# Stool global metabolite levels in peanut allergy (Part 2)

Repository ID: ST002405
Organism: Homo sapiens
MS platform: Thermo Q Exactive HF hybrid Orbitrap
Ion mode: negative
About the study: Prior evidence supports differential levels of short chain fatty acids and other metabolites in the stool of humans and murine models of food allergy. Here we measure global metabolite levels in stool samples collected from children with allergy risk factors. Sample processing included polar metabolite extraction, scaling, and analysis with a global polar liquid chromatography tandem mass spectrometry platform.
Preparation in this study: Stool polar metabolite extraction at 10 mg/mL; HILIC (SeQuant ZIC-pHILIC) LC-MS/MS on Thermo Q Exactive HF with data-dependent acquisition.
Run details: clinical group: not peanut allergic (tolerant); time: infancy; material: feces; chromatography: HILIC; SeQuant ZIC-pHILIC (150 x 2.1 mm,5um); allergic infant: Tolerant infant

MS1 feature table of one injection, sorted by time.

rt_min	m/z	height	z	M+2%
6.99	216.0333	5.9e4	-	-
6.99	199.0760	4.8e4	-	-
6.99	133.0321	4.6e4	-	-
6.99	171.5871	4.6e4	-	-
6.99	93.0177	4.2e4	-	-
6.99	244.1265	3.8e4	-	-
6.99	163.0242	3.4e4	-	-
6.99	664.1917	3.2e4	-	-
6.99	461.1668	3.1e4	-	-
7.01	135.0655	7.5e4	-	-
7.01	129.0549	6.7e4	-	-
7.01	257.1392	4.2e4	-	-
7.01	234.1689	3.7e4	-	-
7.01	630.1887	3.1e4	-	-
7.01	157.0499	3.0e4	-	-
7.01	96.9750	2.8e4	-	-
7.04	339.9823	7.3e4	-	-
7.04	92.0205	7.3e4	-	-
7.04	98.0236	5.7e4	-	-
7.04	94.9960	4.1e4	-	-
7.04	339.3175	3.5e4	-	-
7.06	340.2079	6.4e4	-	-
7.06	96.9763	4.6e4	-	-
7.06	256.2362	3.3e4	-	-
7.06	187.0243	3.3e4	-	-
7.06	120.0445	3.2e4	-	-
7.06	102.0547	3.2e4	-	-
7.09	203.1033	1.2e5	-	-
7.09	106.0413	1.1e5	-	-
7.09	117.0183	5.4e4	-	-
7.09	71.0126	5.2e4	-	-
7.09	237.1241	3.9e4	-	-
7.09	239.1133	3.7e4	-	-
7.09	269.1399	3.3e4	-	-
7.09	158.0816	3.3e4	-	-
7.09	341.0669	3.0e4	-	-
7.09	201.0400	2.8e4	-	-
7.11	73.0171	1.2e5	-	-
7.11	135.0655	1.1e5	-	-
7.11	96.9687	7.8e4	-	-
7.11	173.0950	5.9e4	-	-
7.11	149.0271	5.6e4	-	-
7.11	222.0770	4.9e4	-	-
7.11	338.8675	4.8e4	-	-
7.14	143.0707	7.5e4	-	-
7.14	201.0876	4.0e4	-	-
7.14	166.0794	3.9e4	-	-
7.14	169.0976	3.9e4	-	-
7.14	411.1147	3.0e4	-	-
7.17	340.2118	1.2e5	-	-
7.17	188.0923	1.1e5	-	-
7.17	89.0385	6.4e4	-	-
7.17	245.0299	5.9e4	-	-
7.17	146.0240	5.7e4	-	-
7.17	679.5172	4.5e4	-	-
7.17	239.0495	4.1e4	-	-
7.17	282.2519	3.9e4	-	-
7.19	116.0707	8.9e4	-	-
7.19	143.0343	7.2e4	-	-
7.19	212.0561	5.0e4	-	-
7.19	156.0658	4.0e4	-	-
7.19	339.1873	2.9e4	-	-
7.22	172.0609	1.5e5	-	-
7.22	353.1455	1.3e5	-	-
7.22	111.0074	1.1e5	-	-
7.22	235.1701	7.8e4	-	-
7.22	176.0684	6.7e4	-	-
7.22	108.0205	6.7e4	-	-
7.22	128.0344	5.8e4	-	-
7.22	153.0436	5.8e4	-	-
7.22	103.9979	5.7e4	-	-
7.22	179.1071	5.6e4	-	-
7.25	117.0547	1.7e5	-	-
7.25	165.0220	1.4e5	-	-
7.25	357.0724	9.5e4	-	-
7.25	114.0551	7.8e4	-	-
7.25	90.0266	6.1e4	-	-
7.25	89.0079	5.7e4	-	-
7.25	112.9864	4.8e4	-	-
7.25	119.0162	4.8e4	-	-
7.25	257.1400	4.4e4	-	-
7.25	107.8733	2.9e4	-	-
7.28	151.0055	1.5e5	-	-
7.28	151.0735	1.1e5	-	-
7.28	89.0082	7.0e4	-	-
7.28	91.0543	6.9e4	-	-
7.28	678.8777	5.2e4	-	-
7.28	107.0291	3.8e4	-	-
7.28	91.0549	3.2e4	-	-
7.30	171.1384	1.2e5	-	-
7.30	108.0524	1.2e5	-	-
7.30	227.0171	9.9e4	-	-
7.30	87.0077	9.1e4	-	-
7.30	233.1544	8.4e4	-	-
7.30	98.0236	7.8e4	-	-
7.30	338.8676	7.4e4	-	-
7.30	230.0385	6.8e4	-	-
7.30	88.0394	5.6e4	-	-
7.30	678.8701	5.0e4	-	-
7.30	159.0654	4.9e4	-	-
